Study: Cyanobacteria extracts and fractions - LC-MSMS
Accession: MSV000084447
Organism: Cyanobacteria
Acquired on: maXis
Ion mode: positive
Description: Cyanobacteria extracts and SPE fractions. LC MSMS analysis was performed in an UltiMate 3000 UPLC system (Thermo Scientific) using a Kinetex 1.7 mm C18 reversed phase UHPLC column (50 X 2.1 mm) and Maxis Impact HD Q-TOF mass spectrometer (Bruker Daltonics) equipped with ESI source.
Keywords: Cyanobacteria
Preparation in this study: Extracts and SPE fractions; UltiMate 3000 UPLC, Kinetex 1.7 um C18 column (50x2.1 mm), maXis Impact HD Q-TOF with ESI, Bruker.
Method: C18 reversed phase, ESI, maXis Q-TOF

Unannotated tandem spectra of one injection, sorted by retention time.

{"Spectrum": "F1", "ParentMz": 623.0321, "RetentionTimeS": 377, "peaks": [[269.9236, 4], [287.9353, 4], [289.9309, 6], [291.9268, 4], [331.9443, 9], [333.9392, 4], [351.9516, 8], [353.9453, 5], [373.9559, 4], [393.9632, 16], [413.9701, 12], [415.9646, 12], [455.9817, 18], [457.9775, 6], [475.9900, 20], [477.9858, 32], [478.9866, 5], [540.0040, 87], [541.0070, 9], [558.0143, 29], [559.0176, 4], [623.0319, 100]]}

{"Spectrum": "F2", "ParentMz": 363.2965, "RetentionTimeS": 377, "peaks": [[105.0428, 4], [119.0595, 4], [157.0780, 10], [169.0813, 6], [181.0806, 4], [183.0977, 12], [195.0985, 11], [196.1024, 5], [197.1099, 7], [209.1144, 19], [210.1184, 5], [211.1289, 5], [212.1330, 4], [223.1301, 14], [224.1402, 4], [235.1324, 12], [237.1511, 6], [249.1484, 6], [250.1546, 35], [251.1667, 13], [361.2231, 8], [363.2962, 100]]}

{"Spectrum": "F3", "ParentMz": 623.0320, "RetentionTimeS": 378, "peaks": [[269.9229, 4], [289.9295, 4], [331.9449, 9], [351.9507, 7], [353.9478, 4], [373.9562, 4], [393.9633, 20], [413.9694, 11], [415.9657, 13], [455.9832, 17], [457.9781, 5], [475.9893, 19], [477.9850, 32], [540.0035, 88], [541.0074, 10], [558.0148, 26], [623.0320, 100]]}

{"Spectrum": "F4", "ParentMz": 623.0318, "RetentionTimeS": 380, "peaks": [[289.9312, 7], [290.9160, 4], [331.9442, 10], [351.9516, 8], [353.9452, 4], [393.9631, 20], [413.9708, 12], [415.9666, 11], [455.9825, 16], [457.9773, 5], [475.9894, 18], [477.9859, 31], [478.9866, 4], [540.0036, 85], [541.0056, 9], [558.0158, 27], [623.0316, 100]]}

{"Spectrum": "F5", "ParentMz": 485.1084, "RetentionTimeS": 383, "peaks": [[301.0516, 1], [302.0470, 1], [485.1086, 100]]}

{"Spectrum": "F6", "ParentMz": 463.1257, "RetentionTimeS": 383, "peaks": [[149.0221, 7], [167.0349, 6], [207.0144, 21], [208.0155, 5], [223.0470, 62], [224.0470, 13], [225.0268, 84], [226.0273, 17], [227.0225, 10], [266.9856, 7], [281.0382, 38], [282.0385, 13], [283.0232, 10], [284.9973, 15], [299.0497, 100], [300.0508, 28], [301.0479, 16], [355.0614, 11], [356.0622, 4]]}

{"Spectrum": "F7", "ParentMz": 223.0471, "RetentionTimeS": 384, "peaks": [[151.0015, 8], [169.0119, 5], [190.9824, 66], [191.9822, 9], [192.9802, 7], [196.9571, 6], [207.0146, 82], [208.0136, 14], [208.9943, 100], [209.9940, 17], [210.9923, 5], [214.9691, 4]]}

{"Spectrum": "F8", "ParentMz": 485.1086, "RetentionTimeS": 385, "peaks": [[207.0145, 1], [223.0472, 2], [224.0479, 1], [225.0341, 2], [226.0308, 1], [227.0235, 2], [251.0275, 5], [252.0224, 3], [253.0165, 1], [260.0347, 1], [261.0244, 2], [281.0407, 1], [283.0370, 1], [286.9942, 1], [299.0503, 1], [300.0493, 1], [301.0491, 2], [302.0475, 1], [485.1081, 100]]}

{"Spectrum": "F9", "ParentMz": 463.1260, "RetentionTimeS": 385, "peaks": [[149.0222, 8], [167.0347, 6], [207.0146, 23], [208.0148, 5], [223.0471, 64], [224.0481, 15], [225.0267, 90], [226.0271, 20], [227.0230, 9], [266.9858, 8], [281.0383, 42], [282.0389, 13], [283.0243, 8], [284.9973, 15], [285.9984, 4], [297.0703, 5], [299.0499, 100], [300.0506, 30], [301.0479, 15], [355.0608, 12], [356.0624, 5]]}

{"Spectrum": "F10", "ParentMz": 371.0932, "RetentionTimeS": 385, "peaks": [[73.0154, 25], [91.0288, 8], [149.0223, 10], [167.0340, 8], [250.9527, 5], [265.0089, 4], [266.9858, 46], [267.9859, 11], [268.9655, 26], [269.9656, 5], [270.9645, 4], [281.0392, 17], [283.0184, 13], [284.9970, 100], [285.9977, 21], [286.9951, 13], [299.0499, 36], [300.0510, 9], [301.0482, 6], [303.0095, 7], [355.0599, 7]]}

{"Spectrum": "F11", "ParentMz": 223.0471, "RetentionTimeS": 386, "peaks": [[73.0152, 5], [151.0016, 7], [169.0138, 7], [190.9820, 74], [191.9817, 8], [192.9791, 6], [196.9560, 5], [207.0147, 87], [208.0158, 13], [208.9944, 100], [209.9950, 18], [210.9919, 9]]}

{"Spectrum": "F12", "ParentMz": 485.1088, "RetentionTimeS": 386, "peaks": [[209.0105, 1], [223.0453, 1], [224.0481, 1], [225.0300, 2], [226.0258, 1], [227.0240, 2], [251.0287, 3], [252.0246, 1], [261.0278, 1], [282.0398, 1], [283.0370, 1], [299.0511, 1], [300.0508, 1], [301.0471, 3], [302.0536, 1], [485.1087, 100]]}
